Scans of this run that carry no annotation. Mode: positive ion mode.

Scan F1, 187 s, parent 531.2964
* 70.063	29
* 86.093	24
* 115.082	29
* 129.097	28
* 169.127	100
* 175.112	32
* 185.158	78
* 197.121	30
* 198.117	39
* 213.151	18
* 226.110	88
* 233.119	26
* 239.141	19
* 240.125	21
* 243.136	19
* 286.140	17
* 354.201	33
* 356.180	22
* 383.190	76
* 400.216	71
* 425.235	44
* 524.300	26

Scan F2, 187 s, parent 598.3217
* 141.060	18
* 158.086	83
* 159.088	7
* 175.112	10
* 183.142	34
* 186.080	100
* 187.083	11
* 199.100	8
* 211.136	20
* 226.110	22
* 244.083	9
* 267.135	7
* 268.119	14
* 272.125	8
* 285.145	54
* 286.148	9
* 294.170	6
* 312.180	19
* 358.122	7
* 456.252	21
* 456.754	12
* 583.298	11

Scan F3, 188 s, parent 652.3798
* 147.071	11
* 169.127	17
* 185.157	6
* 197.120	12
* 213.151	13
* 229.146	36
* 244.120	100
* 245.123	13
* 246.083	6
* 280.108	26
* 298.117	16
* 310.202	15
* 313.143	15
* 341.136	9
* 343.152	15
* 361.162	19
* 371.147	9
* 379.172	10
* 389.157	7
* 407.167	6
* 440.235	12
* 632.277	5

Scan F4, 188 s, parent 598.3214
* 141.060	20
* 158.086	92
* 159.087	14
* 175.112	12
* 183.142	36
* 186.080	100
* 187.083	10
* 199.100	9
* 211.136	22
* 215.131	6
* 226.110	25
* 244.083	8
* 267.135	8
* 268.120	13
* 272.125	10
* 285.145	51
* 286.147	8
* 294.171	6
* 312.180	19
* 456.253	19
* 456.754	10
* 583.299	11

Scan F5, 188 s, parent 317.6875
* 84.078	18
* 86.093	32
* 120.076	100
* 121.080	10
* 129.097	19
* 130.060	30
* 130.081	29
* 144.096	9
* 147.106	28
* 161.122	8
* 172.069	15
* 175.080	29
* 183.106	10
* 189.095	12
* 200.063	8
* 217.088	22
* 234.115	46
* 235.117	6
* 245.083	8
* 258.172	12
* 260.187	13
* 262.108	6

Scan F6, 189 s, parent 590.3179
* 129.096	63
* 136.070	24
* 169.127	74
* 185.158	28
* 197.120	30
* 198.109	32
* 212.120	49
* 216.115	74
* 226.110	86
* 230.131	38
* 233.118	29
* 244.120	41
* 263.165	77
* 291.159	55
* 293.175	34
* 311.185	55
* 321.169	34
* 354.200	27
* 397.205	100
* 398.207	23
* 414.232	63
* 425.236	26

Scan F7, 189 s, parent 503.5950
* 70.063	21
* 86.093	21
* 120.076	46
* 129.097	68
* 136.070	88
* 141.098	13
* 159.085	13
* 169.091	19
* 175.112	28
* 183.141	16
* 216.115	18
* 230.129	26
* 233.120	100
* 234.122	22
* 240.125	32
* 257.151	18
* 261.113	60
* 263.164	14
* 311.188	13
* 416.243	18
* 422.249	14
* 424.172	16

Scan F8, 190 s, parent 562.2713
* 70.063	4
* 104.049	10
* 130.081	6
* 141.060	3
* 157.091	2
* 175.101	11
* 185.085	21
* 186.088	2
* 203.095	13
* 229.146	100
* 230.149	14
* 316.121	5
* 360.182	9

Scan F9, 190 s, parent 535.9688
* 70.063	30
* 86.093	35
* 110.067	38
* 115.082	34
* 116.066	38
* 129.097	52
* 136.070	21
* 169.127	100
* 185.158	77
* 197.121	34
* 198.117	36
* 226.110	84
* 227.096	23
* 233.119	26
* 240.126	24
* 300.155	22
* 354.202	29
* 397.205	71
* 414.231	59
* 425.235	39
* 427.242	23
* 524.301	21

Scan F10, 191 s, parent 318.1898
* 84.077	13
* 86.093	27
* 103.051	6
* 120.076	100
* 121.078	17
* 129.097	23
* 130.060	26
* 130.083	22
* 136.071	9
* 141.097	12
* 144.073	7
* 147.105	20
* 172.069	18
* 175.080	23
* 188.063	18
* 189.096	11
* 200.064	7
* 217.089	18
* 234.115	32
* 235.117	8
* 245.084	7
* 260.187	9

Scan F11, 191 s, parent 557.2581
* 70.063	7
* 86.093	4
* 104.049	11
* 129.097	4
* 130.044	5
* 130.081	5
* 141.060	3
* 147.070	3
* 175.102	11
* 183.143	4
* 185.085	19
* 198.081	3
* 203.095	12
* 212.095	6
* 217.075	4
* 229.146	100
* 230.149	8
* 245.067	4
* 316.123	3
* 360.182	6
* 441.238	3
* 554.317	4

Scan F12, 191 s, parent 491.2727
* 70.064	8
* 136.071	47
* 137.074	4
* 183.143	3
* 229.148	100
* 230.151	15
* 235.137	16
* 236.140	3

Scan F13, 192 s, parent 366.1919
* 86.094	45
* 103.051	2
* 110.068	2
* 120.077	74
* 121.080	6
* 125.103	4
* 131.044	2
* 144.074	2
* 149.054	5
* 155.113	3
* 162.086	4
* 166.081	100
* 167.084	9
* 172.070	4
* 173.123	27
* 201.118	7
* 207.106	22
* 208.110	3
* 217.091	2
* 235.100	7
* 253.111	39
* 254.111	6

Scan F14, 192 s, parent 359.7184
* 70.063	19
* 72.079	7
* 84.079	36
* 91.052	7
* 112.084	8
* 118.082	7
* 119.045	10
* 120.077	53
* 129.098	52
* 136.071	100
* 137.074	6
* 181.128	24
* 183.143	29
* 197.160	14
* 200.169	15
* 210.153	8
* 230.131	6
* 233.122	9
* 297.220	9
* 313.252	7
* 323.232	12
* 341.244	24

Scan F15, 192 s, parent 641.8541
* 70.063	5
* 86.094	5
* 129.098	6
* 130.045	5
* 147.071	26
* 173.123	15
* 197.123	3
* 199.102	3
* 201.117	9
* 203.080	3
* 216.092	6
* 216.128	4
* 226.112	5
* 227.096	7
* 244.122	100
* 245.125	14
* 263.131	3
* 303.122	3
* 329.171	3
* 440.237	3
* 631.325	4
* 640.348	3

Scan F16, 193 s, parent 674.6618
* 84.043	31
* 86.095	40
* 102.053	31
* 110.068	61
* 129.099	45
* 132.099	72
* 153.098	26
* 197.124	41
* 201.101	60
* 229.095	68
* 243.128	100
* 399.195	26
* 419.195	28
* 437.206	55
* 502.241	31
* 508.240	47
* 511.245	43
* 559.771	29
* 587.294	30
* 625.290	46
* 625.792	29
* 636.297	39

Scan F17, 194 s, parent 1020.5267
* 110.068	2
* 155.089	1
* 226.113	2
* 266.118	6
* 323.139	3
* 355.152	3
* 408.226	6
* 436.221	22
* 437.224	5
* 454.220	3
* 585.311	11
* 586.314	3
* 624.322	1
* 661.329	2
* 755.415	1
* 790.366	2
* 791.369	1
* 883.472	1
* 889.434	4
* 890.435	2
* 1003.508	1
* 1020.526	100

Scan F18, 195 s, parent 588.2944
* 70.065	9
* 120.078	7
* 166.083	28
* 167.087	3
* 169.131	87
* 170.134	10
* 181.094	17
* 197.125	69
* 198.128	9
* 199.105	4
* 209.088	23
* 227.099	3
* 229.114	3
* 263.135	100
* 264.138	18
* 298.171	5
* 326.166	59
* 327.169	11
* 374.165	11
* 392.176	11
* 423.217	3
* 588.294	24

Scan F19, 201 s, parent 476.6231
* 70.067	25
* 84.046	9
* 84.083	24
* 86.098	24
* 115.088	13
* 120.083	15
* 129.104	42
* 133.063	15
* 136.077	16
* 183.152	10
* 198.127	15
* 213.091	46
* 226.122	50
* 230.118	100
* 231.121	13
* 243.139	9
* 247.149	11
* 292.171	15
* 339.210	19
* 391.242	10
* 420.268	9
* 468.255	22

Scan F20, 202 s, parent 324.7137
* 84.082	23
* 86.098	33
* 110.073	10
* 120.083	100
* 121.085	9
* 129.105	10
* 130.067	32
* 141.100	5
* 144.105	45
* 161.131	27
* 172.080	9
* 175.090	23
* 183.115	12
* 189.105	11
* 200.076	8
* 217.103	19
* 218.104	5
* 234.128	42
* 235.125	11
* 245.095	6
* 274.220	11
* 318.186	5

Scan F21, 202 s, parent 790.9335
* 101.073	11
* 169.136	13
* 197.131	18
* 198.128	13
* 226.123	64
* 230.118	30
* 325.193	25
* 339.210	29
* 388.191	13
* 438.280	17
* 468.255	33
* 520.287	13
* 567.326	23
* 581.343	16
* 680.411	24
* 681.410	10
* 711.384	24
* 741.398	78
* 741.900	22
* 742.400	21
* 759.405	18
* 790.934	100

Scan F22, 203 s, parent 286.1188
* 107.088	5
* 117.072	3
* 121.068	3
* 123.047	8
* 124.054	4
* 127.025	3
* 135.084	29
* 136.089	3
* 139.025	3
* 141.004	7
* 145.069	3
* 146.076	3
* 149.063	11
* 151.062	8
* 155.020	9
* 163.079	100
* 164.087	89
* 165.091	8
* 169.072	5
* 179.057	7
* 197.068	50
* 198.072	5

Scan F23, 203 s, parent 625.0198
* 86.099	5
* 129.106	7
* 136.079	5
* 175.123	6
* 198.129	3
* 212.109	6
* 226.125	13
* 292.174	5
* 299.143	3
* 304.170	6
* 339.212	8
* 391.245	5
* 401.700	12
* 402.202	6
* 468.259	12
* 478.003	4
* 540.021	11
* 558.034	4
* 581.345	4
* 591.290	7
* 622.047	100
* 623.050	17

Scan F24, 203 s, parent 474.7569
* 84.047	22
* 86.099	48
* 87.058	14
* 102.058	17
* 120.083	75
* 129.105	17
* 136.079	14
* 157.138	100
* 166.090	41
* 185.134	43
* 199.077	14
* 216.104	45
* 226.088	27
* 228.140	25
* 231.121	18
* 244.100	72
* 276.142	20
* 277.127	18
* 299.180	36
* 328.139	14
* 357.187	25
* 428.227	24

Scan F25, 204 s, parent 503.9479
* 70.068	29
* 84.083	17
* 120.084	100
* 129.106	92
* 143.121	22
* 186.128	48
* 199.113	43
* 216.129	40
* 217.139	76
* 221.134	25
* 227.109	73
* 245.135	36
* 249.130	43
* 251.146	17
* 258.152	24
* 269.158	27
* 279.142	32
* 297.154	36
* 315.167	28
* 326.180	21
* 461.284	29
* 493.259	22

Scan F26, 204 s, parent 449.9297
* 70.068	26
* 72.083	17
* 84.084	16
* 120.084	89
* 129.106	100
* 130.090	13
* 141.106	15
* 143.122	38
* 147.117	13
* 169.102	14
* 171.118	13
* 186.129	45
* 197.068	31
* 199.114	59
* 201.129	14
* 217.140	92
* 218.143	14
* 227.109	96
* 245.135	39
* 258.152	28
* 276.164	19
* 326.181	28

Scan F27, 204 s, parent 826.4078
* 101.074	11
* 120.084	100
* 165.107	69
* 216.105	18
* 217.089	16
* 233.157	15
* 240.105	16
* 259.115	23
* 263.147	71
* 276.143	63
* 277.146	12
* 329.191	15
* 346.138	15
* 347.203	11
* 363.175	15
* 400.210	18
* 426.248	13
* 474.201	14
* 658.398	27
* 820.401	12
* 824.477	24
* 826.407	52

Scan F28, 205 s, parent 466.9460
* 84.083	8
* 86.099	10
* 115.089	7
* 119.052	7
* 120.084	19
* 129.106	18
* 136.079	100
* 137.083	8
* 147.048	6
* 147.117	7
* 175.124	6
* 181.103	9
* 198.131	9
* 226.125	23
* 240.141	5
* 249.167	11
* 258.115	6
* 264.143	7
* 292.137	6
* 372.236	6
* 389.195	8
* 423.274	5

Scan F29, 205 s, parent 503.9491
* 70.068	11
* 84.084	4
* 86.099	8
* 120.084	18
* 129.105	15
* 136.079	44
* 143.122	4
* 183.154	6
* 186.128	6
* 199.114	7
* 216.130	4
* 217.140	14
* 221.134	4
* 226.161	4
* 227.110	8
* 229.162	100
* 230.164	15
* 245.133	4
* 249.133	5
* 249.167	17
* 279.144	4
* 297.154	4

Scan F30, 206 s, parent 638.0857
* 70.067	13
* 110.073	24
* 129.104	18
* 136.078	11
* 166.089	9
* 169.137	14
* 181.100	7
* 197.132	11
* 209.096	7
* 217.138	6
* 226.123	14
* 226.159	15
* 263.144	100
* 264.147	15
* 266.166	10
* 326.178	12
* 339.209	6
* 391.243	6
* 395.212	7
* 468.254	8
* 526.255	6
* 633.816	7

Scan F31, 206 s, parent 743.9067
* 86.098	32
* 188.106	23
* 216.102	53
* 226.087	24
* 228.138	26
* 233.154	38
* 243.114	25
* 244.098	34
* 246.150	27
* 266.130	34
* 329.189	41
* 330.174	26
* 355.169	28
* 358.144	23
* 395.705	38
* 408.243	29
* 426.244	30
* 436.240	100
* 445.240	23
* 658.392	50
* 661.355	24
* 716.336	34

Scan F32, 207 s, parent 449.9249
* 70.068	26
* 72.083	22
* 84.083	26
* 120.083	100
* 129.105	87
* 136.080	13
* 141.106	18
* 143.120	25
* 144.102	16
* 169.098	14
* 171.117	20
* 186.128	43
* 197.067	30
* 199.111	52
* 217.138	69
* 218.143	13
* 227.106	89
* 240.139	21
* 245.132	35
* 258.149	13
* 272.166	15
* 326.177	22

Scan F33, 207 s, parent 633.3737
* 70.067	19
* 110.073	29
* 129.104	18
* 136.078	12
* 166.089	9
* 169.136	16
* 183.152	8
* 197.132	11
* 198.128	9
* 209.095	8
* 217.138	8
* 226.123	30
* 226.159	17
* 263.144	100
* 264.147	17
* 266.166	12
* 326.178	13
* 339.210	11
* 389.191	9
* 395.212	9
* 520.287	16
* 633.374	15

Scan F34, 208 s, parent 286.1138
* 75.027	5
* 107.086	7
* 121.067	7
* 123.044	17
* 135.081	22
* 139.021	7
* 149.060	14
* 155.020	8
* 156.035	5
* 157.028	4
* 163.076	99
* 164.084	100
* 165.088	13
* 179.055	9
* 182.031	18
* 197.064	52
* 198.066	7

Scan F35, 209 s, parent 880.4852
* 110.072	10
* 155.094	8
* 175.120	2
* 186.089	2
* 249.100	5
* 266.127	19
* 267.130	3
* 299.174	3
* 305.139	3
* 323.149	8
* 408.240	10
* 409.242	2
* 436.235	22
* 437.237	5
* 662.872	3
* 663.372	2
* 862.966	2
* 863.467	2
* 871.497	3
* 871.974	4
* 872.478	4
* 880.485	100

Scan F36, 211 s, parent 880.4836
* 110.072	13
* 155.093	10
* 175.120	3
* 186.088	2
* 249.099	6
* 266.126	24
* 267.129	3
* 299.173	3
* 305.137	3
* 323.148	12
* 355.163	2
* 408.239	12
* 409.242	3
* 436.234	28
* 437.237	7
* 662.870	3
* 663.370	2
* 769.416	4
* 871.499	2
* 871.972	3
* 872.479	3
* 880.484	100

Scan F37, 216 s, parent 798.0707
* 110.072	49
* 129.103	26
* 132.103	38
* 173.130	24
* 216.099	49
* 217.135	34
* 219.136	100
* 226.157	48
* 231.100	24
* 245.130	30
* 266.163	51
* 326.174	38
* 328.169	36
* 329.183	24
* 395.208	37
* 526.249	42
* 579.798	33
* 580.297	25
* 742.381	95
* 742.883	78
* 743.382	43
* 770.373	40

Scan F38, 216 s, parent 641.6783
* 70.066	53
* 86.098	62
* 102.055	47
* 110.073	50
* 136.076	52
* 169.135	55
* 175.119	54
* 185.093	47
* 217.135	43
* 226.121	90
* 256.132	49
* 263.140	91
* 277.156	53
* 355.165	61
* 384.190	100
* 497.277	51
* 514.245	51
* 515.333	41
* 544.257	79
* 562.267	84
* 580.277	50
* 598.293	49

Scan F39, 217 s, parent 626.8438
* 120.084	47
* 136.079	76
* 170.085	34
* 204.139	66
* 216.128	96
* 217.138	94
* 221.134	80
* 223.150	30
* 227.108	100
* 245.135	60
* 249.130	54
* 249.166	40
* 251.145	40
* 269.156	67
* 279.141	43
* 297.152	32
* 326.180	78
* 351.212	65
* 460.760	29
* 471.237	31
* 584.821	58
* 585.323	52

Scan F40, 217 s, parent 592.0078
* 86.099	10
* 102.057	10
* 110.074	18
* 155.096	12
* 226.125	18
* 228.140	9
* 244.099	18
* 249.105	8
* 266.132	31
* 285.199	8
* 302.227	9
* 305.143	9
* 323.155	27
* 355.171	15
* 358.145	10
* 395.707	9
* 408.246	30
* 436.242	100
* 437.245	25
* 529.360	14
* 533.297	8
* 550.324	7

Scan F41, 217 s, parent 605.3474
* 70.068	8
* 86.099	11
* 127.089	13
* 129.105	15
* 136.079	100
* 137.082	10
* 155.085	33
* 159.095	10
* 169.137	8
* 175.123	11
* 181.102	37
* 183.154	21
* 211.149	12
* 240.176	14
* 256.150	8
* 266.121	8
* 268.172	21
* 277.162	10
* 292.137	15
* 351.212	14
* 464.766	10
* 530.355	13

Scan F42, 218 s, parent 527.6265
* 70.068	16
* 110.074	26
* 115.090	12
* 120.084	18
* 129.105	10
* 155.095	19
* 199.113	32
* 204.140	25
* 217.139	26
* 226.124	14
* 227.108	67
* 229.160	18
* 245.134	11
* 249.104	9
* 266.132	38
* 305.143	15
* 323.155	39
* 326.180	26
* 351.211	22
* 408.245	32
* 436.242	100
* 437.245	25

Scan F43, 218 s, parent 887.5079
* 110.074	14
* 155.096	11
* 186.091	3
* 249.105	7
* 263.146	3
* 266.132	26
* 267.134	3
* 299.179	3
* 305.144	4
* 323.155	12
* 355.170	2
* 408.246	13
* 409.249	3
* 436.242	31
* 437.245	7
* 669.892	4
* 670.392	2
* 870.489	2
* 878.997	4
* 879.499	3
* 885.540	2
* 887.508	100

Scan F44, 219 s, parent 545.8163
* 70.068	16
* 120.084	29
* 129.105	12
* 143.121	30
* 147.116	11
* 171.117	14
* 199.113	30
* 204.140	38
* 217.139	100
* 218.142	16
* 227.109	91
* 228.112	11
* 245.135	37
* 326.180	55
* 338.697	16
* 351.213	51
* 374.182	15
* 445.258	12
* 450.284	21
* 460.761	22
* 461.263	14
* 473.253	15

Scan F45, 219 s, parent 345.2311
* 70.068	15
* 86.099	4
* 93.047	2
* 95.063	2
* 110.074	100
* 111.077	6
* 138.070	7
* 178.139	46
* 179.142	5
* 183.154	7
* 206.134	7
* 211.150	3
* 223.161	82
* 224.164	10
* 229.161	15
* 234.131	2
* 251.157	48
* 252.161	6
* 330.201	6

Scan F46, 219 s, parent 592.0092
* 86.099	14
* 102.058	10
* 110.074	22
* 155.096	14
* 212.134	23
* 216.129	27
* 226.125	18
* 228.140	11
* 234.139	13
* 244.100	17
* 259.135	11
* 263.182	12
* 266.132	35
* 311.205	31
* 323.155	29
* 355.172	15
* 358.146	10
* 405.742	11
* 408.248	32
* 436.243	100
* 437.245	26
* 529.360	14

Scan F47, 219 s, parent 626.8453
* 120.084	40
* 129.105	31
* 136.079	64
* 185.098	21
* 185.170	52
* 204.140	27
* 213.166	39
* 216.129	42
* 217.139	100
* 221.135	46
* 226.160	35
* 227.109	42
* 233.102	19
* 245.135	54
* 249.130	34
* 269.159	23
* 270.127	35
* 326.180	43
* 337.232	19
* 351.213	25
* 521.276	18
* 624.051	24

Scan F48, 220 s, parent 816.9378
* 143.122	11
* 166.090	19
* 183.154	27
* 211.150	22
* 233.135	23
* 247.082	17
* 261.134	12
* 284.132	20
* 339.212	83
* 344.137	37
* 347.181	25
* 365.192	39
* 410.252	31
* 457.224	18
* 558.309	11
* 575.335	100
* 576.338	19
* 585.287	24
* 656.327	38
* 657.354	12
* 731.883	18
* 732.383	17

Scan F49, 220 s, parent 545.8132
* 70.067	18
* 120.083	38
* 129.105	14
* 143.121	29
* 147.116	13
* 171.116	13
* 199.112	33
* 204.139	38
* 217.138	100
* 218.142	17
* 227.108	98
* 228.111	14
* 245.134	38
* 326.179	54
* 338.695	15
* 351.211	48
* 374.180	15
* 445.255	11
* 450.282	20
* 460.758	18
* 461.260	12
* 473.251	15

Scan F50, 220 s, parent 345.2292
* 70.067	15
* 86.099	5
* 93.047	3
* 95.062	3
* 110.074	100
* 111.076	7
* 138.069	6
* 166.064	2
* 178.138	41
* 179.141	5
* 183.154	6
* 206.133	7
* 211.149	2
* 223.160	75
* 224.163	10
* 229.160	13
* 234.130	2
* 251.156	39
* 252.159	4
* 330.202	6

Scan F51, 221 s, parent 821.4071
* 166.090	19
* 183.153	38
* 200.107	12
* 211.149	29
* 219.085	12
* 228.176	13
* 247.080	22
* 339.211	100
* 340.213	20
* 344.136	46
* 347.180	28
* 348.167	11
* 365.191	40
* 410.250	34
* 457.222	19
* 558.305	12
* 575.333	98
* 576.336	34
* 585.284	24
* 656.323	38
* 657.327	14
* 821.406	23

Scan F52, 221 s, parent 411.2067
* 70.067	14
* 84.046	11
* 86.098	6
* 101.073	10
* 104.056	9
* 120.083	100
* 121.086	9
* 126.058	7
* 153.069	11
* 155.085	9
* 159.062	11
* 166.090	45
* 171.080	68
* 183.153	75
* 184.156	10
* 211.148	21
* 219.084	49
* 220.087	6
* 228.175	9
* 247.080	14
* 339.211	18
* 344.134	10

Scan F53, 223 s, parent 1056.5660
* 214.120	5
* 284.126	29
* 369.216	11
* 397.211	41
* 398.214	8
* 496.280	27
* 497.241	8
* 497.282	6
* 610.324	20
* 611.328	6
* 625.324	21
* 626.327	7
* 709.393	19
* 710.396	7
* 712.357	7
* 838.437	13
* 839.441	6
* 843.453	100
* 844.456	42
* 845.458	10
* 925.470	8
* 1056.566	89

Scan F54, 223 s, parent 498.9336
* 70.065	8
* 84.080	4
* 120.079	100
* 121.082	10
* 129.100	28
* 141.100	14
* 169.095	15
* 186.121	16
* 199.105	15
* 217.131	28
* 219.146	40
* 220.150	6
* 227.100	28
* 245.126	11
* 247.141	16
* 258.142	8
* 276.153	6
* 326.168	10
* 333.187	5
* 461.267	10
* 462.231	5
* 467.252	7

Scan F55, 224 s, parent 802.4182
* 200.137	19
* 228.132	25
* 244.090	34
* 245.183	18
* 266.122	27
* 355.158	20
* 358.132	23
* 395.692	33
* 408.231	24
* 436.226	100
* 437.229	25
* 445.226	29
* 471.216	21
* 623.309	39
* 623.810	28
* 661.336	21
* 680.330	20
* 736.871	50
* 737.372	46
* 737.873	21
* 790.377	47
* 791.380	21

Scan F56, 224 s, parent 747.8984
* 120.079	44
* 169.095	16
* 196.058	28
* 217.131	50
* 219.146	71
* 226.115	23
* 226.152	20
* 227.100	17
* 245.126	23
* 247.141	64
* 263.136	100
* 277.082	26
* 326.168	21
* 355.157	19
* 467.251	21
* 589.310	23
* 589.812	16
* 624.829	22
* 625.330	21
* 662.858	40
* 663.360	36
* 747.898	23

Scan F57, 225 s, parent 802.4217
* 200.138	20
* 228.132	24
* 244.091	33
* 245.184	18
* 266.123	27
* 355.159	20
* 358.134	22
* 395.694	33
* 408.233	25
* 436.228	100
* 437.230	24
* 445.227	28
* 471.218	21
* 623.311	38
* 623.812	26
* 661.338	21
* 680.333	19
* 736.874	46
* 737.375	41
* 737.876	20
* 790.380	46
* 791.383	20

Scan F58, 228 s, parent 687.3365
* 70.066	6
* 120.081	4
* 167.081	9
* 184.108	4
* 185.093	7
* 189.087	8
* 212.104	20
* 217.083	26
* 229.155	100
* 230.158	15
* 288.120	10
* 309.147	10
* 314.150	5
* 343.199	5
* 419.194	4
* 440.252	16
* 441.255	5
* 516.211	7
* 534.222	27
* 535.226	8
* 605.261	4
* 647.305	8

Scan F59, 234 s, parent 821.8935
* 166.087	9
* 217.134	10
* 226.156	11
* 233.097	8
* 245.129	6
* 246.098	7
* 263.140	100
* 264.143	16
* 311.108	10
* 326.173	6
* 339.103	8
* 341.118	8
* 359.129	12
* 369.113	10
* 377.140	6
* 387.124	6
* 633.343	7
* 714.385	9
* 779.872	7
* 780.374	8
* 794.877	7
* 795.379	7

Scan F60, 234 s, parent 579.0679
* 70.066	6
* 120.081	100
* 121.084	10
* 129.102	22
* 141.102	7
* 169.098	7
* 186.124	8
* 199.108	18
* 201.123	6
* 217.134	24
* 218.137	5
* 219.150	7
* 227.104	30
* 234.145	10
* 240.133	6
* 245.129	12
* 247.146	5
* 267.150	36
* 268.154	7
* 295.145	25
* 326.173	14
* 394.214	9

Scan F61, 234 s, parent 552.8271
* 86.097	19
* 110.072	15
* 120.080	22
* 129.102	6
* 136.076	100
* 137.077	17
* 158.091	5
* 171.113	7
* 175.120	17
* 193.095	12
* 214.154	7
* 215.137	5
* 233.164	11
* 243.135	6
* 249.163	9
* 258.106	9
* 277.154	6
* 288.200	5
* 334.175	13
* 371.193	11
* 529.348	19
* 530.352	8

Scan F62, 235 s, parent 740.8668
* 70.066	7
* 166.087	10
* 167.083	8
* 185.093	14
* 209.093	6
* 217.134	24
* 226.156	25
* 233.096	23
* 245.129	13
* 261.091	11
* 263.140	100
* 264.143	18
* 326.173	8
* 374.173	5
* 389.220	9
* 585.343	4
* 588.306	6
* 610.824	10
* 611.326	9
* 633.343	9
* 714.386	17
* 715.389	8

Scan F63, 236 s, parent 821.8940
* 120.081	8
* 166.086	11
* 209.093	7
* 217.135	13
* 226.156	15
* 245.129	9
* 246.097	9
* 263.140	100
* 264.142	18
* 311.108	18
* 326.172	9
* 339.102	13
* 341.117	12
* 359.129	14
* 369.113	12
* 392.190	13
* 588.309	7
* 633.342	9
* 714.387	10
* 779.872	8
* 780.373	7
* 795.380	7

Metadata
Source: Mus musculus
Instrument: impact
Method: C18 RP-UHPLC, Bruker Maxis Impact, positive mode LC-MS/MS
